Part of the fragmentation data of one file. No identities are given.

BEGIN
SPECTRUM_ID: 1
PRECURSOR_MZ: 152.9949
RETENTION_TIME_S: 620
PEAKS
(70.942, 43)
(70.958, 14)
(88.952, 16)
(89.002, 18)
(98.007, 11)
(111.968, 100)
(112.018, 9)
(129.979, 44)
(152.995, 10)
END

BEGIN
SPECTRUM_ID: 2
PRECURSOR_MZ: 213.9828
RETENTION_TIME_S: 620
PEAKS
(109.022, 6)
(110.020, 100)
(111.020, 63)
(112.018, 26)
(138.995, 6)
(154.990, 29)
(172.956, 8)
(182.985, 24)
(184.985, 8)
(205.017, 10)
END

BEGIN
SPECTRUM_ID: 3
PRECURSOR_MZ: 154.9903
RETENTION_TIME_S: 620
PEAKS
(72.937, 48)
(90.948, 12)
(113.964, 100)
(131.974, 33)
(154.990, 4)
END

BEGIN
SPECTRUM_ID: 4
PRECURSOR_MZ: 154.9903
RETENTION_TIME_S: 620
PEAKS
(72.937, 56)
(90.948, 15)
(113.964, 100)
(131.974, 36)
(154.990, 5)
END

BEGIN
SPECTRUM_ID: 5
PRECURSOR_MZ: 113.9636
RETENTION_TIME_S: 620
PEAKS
(109.023, 6)
(110.020, 100)
(111.020, 68)
(112.018, 27)
(113.964, 8)
END

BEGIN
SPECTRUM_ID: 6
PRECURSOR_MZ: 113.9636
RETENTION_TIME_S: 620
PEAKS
(72.937, 100)
(90.948, 42)
(91.001, 5)
(108.958, 7)
(113.964, 17)
END

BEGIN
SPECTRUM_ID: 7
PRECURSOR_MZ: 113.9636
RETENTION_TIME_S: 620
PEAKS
(72.937, 100)
(90.948, 44)
(108.958, 8)
(113.964, 17)
END

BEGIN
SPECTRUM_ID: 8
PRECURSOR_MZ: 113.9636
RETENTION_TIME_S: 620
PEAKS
(72.937, 100)
(90.948, 43)
(108.958, 7)
(113.964, 18)
END

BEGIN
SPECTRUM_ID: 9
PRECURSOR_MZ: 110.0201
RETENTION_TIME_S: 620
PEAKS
(77.999, 12)
(87.004, 100)
(96.009, 11)
END

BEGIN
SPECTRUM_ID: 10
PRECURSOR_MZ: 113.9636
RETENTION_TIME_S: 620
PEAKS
(72.937, 100)
(90.948, 43)
(91.001, 5)
(108.958, 7)
(113.964, 17)
END

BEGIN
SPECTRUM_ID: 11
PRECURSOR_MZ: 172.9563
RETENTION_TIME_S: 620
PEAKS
(90.903, 25)
(131.930, 49)
(149.940, 100)
(150.014, 7)
(167.951, 7)
(172.956, 10)
END

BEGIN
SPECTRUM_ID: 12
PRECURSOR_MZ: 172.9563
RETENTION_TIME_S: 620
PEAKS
(90.903, 24)
(122.019, 23)
(131.930, 47)
(132.004, 10)
(149.940, 100)
(150.014, 47)
(167.951, 7)
(172.956, 8)
END

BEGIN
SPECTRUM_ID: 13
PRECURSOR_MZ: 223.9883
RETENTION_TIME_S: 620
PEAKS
(102.948, 7)
(137.964, 7)
(153.959, 27)
(155.975, 51)
(156.983, 13)
(159.946, 9)
(174.993, 5)
(177.956, 40)
(182.962, 8)
(200.972, 100)
END

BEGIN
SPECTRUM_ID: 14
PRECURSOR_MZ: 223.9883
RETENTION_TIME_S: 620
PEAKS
(102.948, 7)
(137.964, 8)
(142.967, 5)
(153.959, 28)
(155.975, 55)
(156.983, 13)
(159.946, 9)
(177.957, 41)
(182.962, 7)
(200.973, 100)
END

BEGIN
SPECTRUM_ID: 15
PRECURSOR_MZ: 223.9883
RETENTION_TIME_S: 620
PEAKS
(102.948, 7)
(137.964, 8)
(153.959, 27)
(155.975, 53)
(156.983, 13)
(159.946, 8)
(177.957, 39)
(182.962, 8)
(200.973, 100)
END

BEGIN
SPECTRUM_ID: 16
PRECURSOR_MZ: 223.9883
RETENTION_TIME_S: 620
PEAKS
(153.959, 28)
(155.975, 44)
(156.983, 13)
(177.957, 37)
(200.973, 100)
END

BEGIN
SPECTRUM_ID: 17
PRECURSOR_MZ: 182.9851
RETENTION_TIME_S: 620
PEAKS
(56.942, 9)
(72.937, 66)
(90.948, 30)
(113.964, 100)
(118.967, 8)
(130.966, 8)
(131.974, 43)
(141.959, 42)
(148.977, 13)
(159.969, 52)
END

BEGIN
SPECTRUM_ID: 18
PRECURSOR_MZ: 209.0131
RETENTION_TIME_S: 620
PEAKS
(117.960, 100)
(135.970, 34)
(158.986, 10)
(167.987, 13)
(185.997, 27)
END

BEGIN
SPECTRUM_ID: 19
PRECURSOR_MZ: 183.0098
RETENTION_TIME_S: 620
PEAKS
(56.942, 9)
(72.937, 79)
(88.932, 9)
(90.948, 21)
(113.964, 100)
(130.966, 11)
(131.974, 27)
(141.959, 55)
(148.977, 11)
(159.969, 43)
END

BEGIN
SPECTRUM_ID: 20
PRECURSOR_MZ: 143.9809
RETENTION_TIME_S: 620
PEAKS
(57.935, 8)
(58.943, 11)
(61.928, 8)
(114.956, 30)
(115.964, 19)
(116.972, 100)
(117.980, 9)
(120.965, 43)
(132.967, 20)
(139.988, 9)
END

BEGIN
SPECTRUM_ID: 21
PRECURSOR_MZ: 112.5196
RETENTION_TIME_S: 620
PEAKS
(71.940, 6)
(89.002, 100)
(90.001, 25)
(98.007, 56)
(99.006, 15)
END

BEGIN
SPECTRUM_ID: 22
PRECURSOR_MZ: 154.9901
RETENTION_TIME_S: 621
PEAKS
(72.937, 49)
(90.948, 12)
(113.964, 100)
(131.974, 34)
(154.990, 5)
END

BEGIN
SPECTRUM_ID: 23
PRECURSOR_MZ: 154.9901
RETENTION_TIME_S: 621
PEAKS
(72.937, 48)
(90.948, 15)
(113.964, 100)
(131.974, 39)
(154.990, 6)
END

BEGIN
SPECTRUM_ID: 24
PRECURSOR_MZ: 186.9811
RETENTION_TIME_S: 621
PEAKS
(76.933, 16)
(116.952, 100)
(117.960, 62)
(118.968, 55)
(119.975, 28)
(134.962, 79)
(135.970, 26)
(141.984, 19)
(150.957, 11)
(163.965, 49)
END

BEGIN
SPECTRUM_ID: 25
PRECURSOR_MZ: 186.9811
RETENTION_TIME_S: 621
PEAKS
(76.933, 15)
(88.022, 17)
(116.952, 100)
(117.960, 63)
(118.968, 65)
(119.975, 26)
(134.962, 74)
(135.970, 24)
(141.984, 18)
(163.965, 47)
END

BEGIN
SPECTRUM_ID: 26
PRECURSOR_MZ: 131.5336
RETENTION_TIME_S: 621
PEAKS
(109.023, 5)
(110.020, 71)
(111.020, 100)
(112.018, 39)
(113.017, 6)
(113.964, 7)
END

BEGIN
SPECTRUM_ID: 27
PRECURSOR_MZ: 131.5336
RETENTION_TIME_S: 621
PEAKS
(90.903, 100)
(99.003, 33)
(122.019, 73)
END

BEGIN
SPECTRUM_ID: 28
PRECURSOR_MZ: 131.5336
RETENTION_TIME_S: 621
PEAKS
(90.903, 100)
END

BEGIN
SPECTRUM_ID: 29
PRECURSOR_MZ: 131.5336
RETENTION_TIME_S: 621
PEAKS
(90.903, 100)
END

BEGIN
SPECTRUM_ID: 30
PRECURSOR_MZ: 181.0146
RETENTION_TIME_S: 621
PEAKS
(70.942, 58)
(88.952, 26)
(111.968, 82)
(116.972, 100)
(129.979, 30)
(139.963, 42)
(139.988, 50)
(146.982, 11)
(148.962, 21)
(157.974, 46)
END

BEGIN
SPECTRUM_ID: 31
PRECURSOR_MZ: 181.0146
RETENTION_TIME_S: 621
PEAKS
(70.942, 21)
(88.952, 8)
(111.968, 26)
(116.972, 100)
(129.979, 10)
(139.963, 13)
(139.988, 51)
(148.962, 20)
(157.974, 16)
(171.978, 9)
END

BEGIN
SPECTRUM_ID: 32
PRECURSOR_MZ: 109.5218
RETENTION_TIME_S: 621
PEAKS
(72.937, 4)
(77.999, 14)
(87.004, 100)
(96.009, 12)
END

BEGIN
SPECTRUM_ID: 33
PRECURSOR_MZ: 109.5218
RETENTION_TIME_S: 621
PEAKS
(77.999, 12)
(86.506, 9)
(87.004, 100)
(96.009, 12)
(98.512, 7)
END

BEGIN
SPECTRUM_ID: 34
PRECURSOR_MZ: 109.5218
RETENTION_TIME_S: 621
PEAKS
(87.004, 100)
END

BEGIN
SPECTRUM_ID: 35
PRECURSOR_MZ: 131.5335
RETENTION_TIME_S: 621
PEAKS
(90.903, 92)
(99.003, 41)
(122.019, 100)
END

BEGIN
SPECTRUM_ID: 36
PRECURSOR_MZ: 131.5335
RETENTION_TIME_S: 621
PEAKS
(90.903, 100)
(108.914, 12)
END

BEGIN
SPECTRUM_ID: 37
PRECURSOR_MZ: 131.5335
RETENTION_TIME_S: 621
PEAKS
(90.903, 100)
END

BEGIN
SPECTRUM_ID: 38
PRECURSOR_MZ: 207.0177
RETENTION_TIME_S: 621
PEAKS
(115.964, 100)
(133.975, 32)
(156.991, 9)
(165.991, 14)
(184.002, 25)
END

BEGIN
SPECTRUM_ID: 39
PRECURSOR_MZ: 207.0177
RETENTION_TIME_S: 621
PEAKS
(115.964, 100)
(133.975, 34)
(165.991, 14)
(184.002, 28)
END

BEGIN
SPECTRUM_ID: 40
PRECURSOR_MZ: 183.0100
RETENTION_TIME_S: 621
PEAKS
(56.942, 8)
(72.937, 80)
(88.932, 9)
(90.948, 22)
(113.964, 100)
(130.967, 11)
(131.974, 28)
(141.959, 58)
(148.977, 12)
(159.969, 45)
END

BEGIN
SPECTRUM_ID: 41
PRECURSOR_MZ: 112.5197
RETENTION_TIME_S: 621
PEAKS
(71.940, 7)
(89.002, 100)
(90.001, 25)
(98.007, 54)
(99.006, 15)
END

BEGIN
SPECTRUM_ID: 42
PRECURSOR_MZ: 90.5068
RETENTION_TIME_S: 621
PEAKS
(88.004, 100)
END

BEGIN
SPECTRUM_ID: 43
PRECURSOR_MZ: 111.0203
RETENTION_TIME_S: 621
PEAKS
(78.999, 4)
(88.004, 100)
(97.010, 56)
END

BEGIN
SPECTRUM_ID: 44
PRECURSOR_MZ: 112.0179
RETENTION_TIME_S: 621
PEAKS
(70.942, 7)
(88.004, 4)
(89.002, 100)
(98.007, 57)
END

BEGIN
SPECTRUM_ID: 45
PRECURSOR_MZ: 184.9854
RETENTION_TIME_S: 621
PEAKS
(74.938, 17)
(114.956, 100)
(115.964, 63)
(116.972, 57)
(117.980, 29)
(132.967, 75)
(133.975, 24)
(139.988, 20)
(143.959, 10)
(161.969, 48)
END

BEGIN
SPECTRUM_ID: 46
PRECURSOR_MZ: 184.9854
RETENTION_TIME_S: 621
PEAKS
(84.960, 48)
(101.950, 31)
(114.956, 100)
(115.964, 65)
(116.972, 57)
(117.980, 31)
(132.967, 81)
(133.975, 26)
(161.970, 53)
(162.007, 23)
END

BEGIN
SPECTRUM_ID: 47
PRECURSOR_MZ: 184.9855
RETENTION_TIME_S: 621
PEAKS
(74.938, 15)
(114.956, 100)
(115.964, 63)
(116.972, 52)
(117.980, 27)
(132.967, 73)
(133.975, 22)
(139.988, 18)
(161.970, 44)
END

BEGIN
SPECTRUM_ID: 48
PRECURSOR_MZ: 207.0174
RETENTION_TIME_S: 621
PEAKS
(115.964, 100)
(133.975, 33)
(156.991, 9)
(165.991, 14)
(184.002, 25)
END

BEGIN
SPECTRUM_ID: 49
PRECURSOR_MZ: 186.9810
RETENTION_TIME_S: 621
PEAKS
(76.933, 16)
(116.952, 100)
(117.960, 61)
(118.967, 65)
(119.975, 27)
(134.962, 74)
(135.970, 24)
(141.983, 18)
(150.957, 11)
(163.965, 48)
END

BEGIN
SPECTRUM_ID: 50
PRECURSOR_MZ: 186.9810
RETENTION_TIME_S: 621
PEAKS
(88.022, 29)
(116.952, 100)
(117.960, 61)
(118.967, 55)
(134.962, 78)
(163.965, 50)
END

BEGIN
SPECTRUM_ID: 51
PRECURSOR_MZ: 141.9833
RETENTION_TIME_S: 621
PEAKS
(56.942, 44)
(72.937, 100)
(90.948, 49)
(108.958, 9)
(113.964, 88)
(118.967, 29)
(131.974, 37)
END

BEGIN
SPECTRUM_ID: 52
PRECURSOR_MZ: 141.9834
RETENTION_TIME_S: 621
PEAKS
(56.942, 42)
(59.930, 8)
(72.937, 100)
(90.948, 48)
(108.958, 8)
(113.964, 87)
(118.967, 45)
(131.974, 36)
END

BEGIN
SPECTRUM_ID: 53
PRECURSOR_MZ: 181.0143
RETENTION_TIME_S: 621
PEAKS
(70.942, 47)
(88.952, 20)
(111.968, 72)
(116.972, 100)
(129.979, 28)
(139.963, 33)
(139.988, 49)
(148.962, 20)
(157.974, 39)
(171.978, 9)
END

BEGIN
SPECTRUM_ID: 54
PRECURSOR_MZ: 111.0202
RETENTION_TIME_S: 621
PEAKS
(88.004, 100)
(97.010, 56)
END

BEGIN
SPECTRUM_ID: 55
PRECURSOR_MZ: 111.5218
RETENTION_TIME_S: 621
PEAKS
(70.942, 5)
(79.997, 4)
(88.004, 100)
(89.002, 85)
(97.010, 56)
(98.007, 47)
END

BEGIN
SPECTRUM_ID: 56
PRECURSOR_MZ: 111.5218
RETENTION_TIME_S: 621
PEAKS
(70.942, 6)
(88.004, 100)
(89.002, 91)
(97.010, 54)
(98.007, 52)
(106.015, 4)
END

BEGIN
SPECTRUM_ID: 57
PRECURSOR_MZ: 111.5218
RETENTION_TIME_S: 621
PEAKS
(70.942, 9)
(88.004, 100)
(89.002, 93)
(97.010, 55)
(98.007, 51)
END

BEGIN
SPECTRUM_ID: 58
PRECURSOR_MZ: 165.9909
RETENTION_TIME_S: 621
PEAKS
(109.023, 5)
(110.020, 77)
(111.020, 100)
(112.018, 40)
(113.017, 6)
(113.964, 7)
(139.988, 40)
(141.983, 15)
(154.990, 26)
(156.991, 8)
END

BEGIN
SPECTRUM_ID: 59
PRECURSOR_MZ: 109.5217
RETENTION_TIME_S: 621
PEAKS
(77.999, 14)
(86.506, 5)
(87.004, 100)
(96.009, 13)
(98.512, 9)
END

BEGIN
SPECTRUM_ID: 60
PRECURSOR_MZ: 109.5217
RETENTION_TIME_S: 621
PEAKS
(77.999, 12)
(86.505, 8)
(87.004, 100)
(96.009, 12)
(98.512, 10)
END
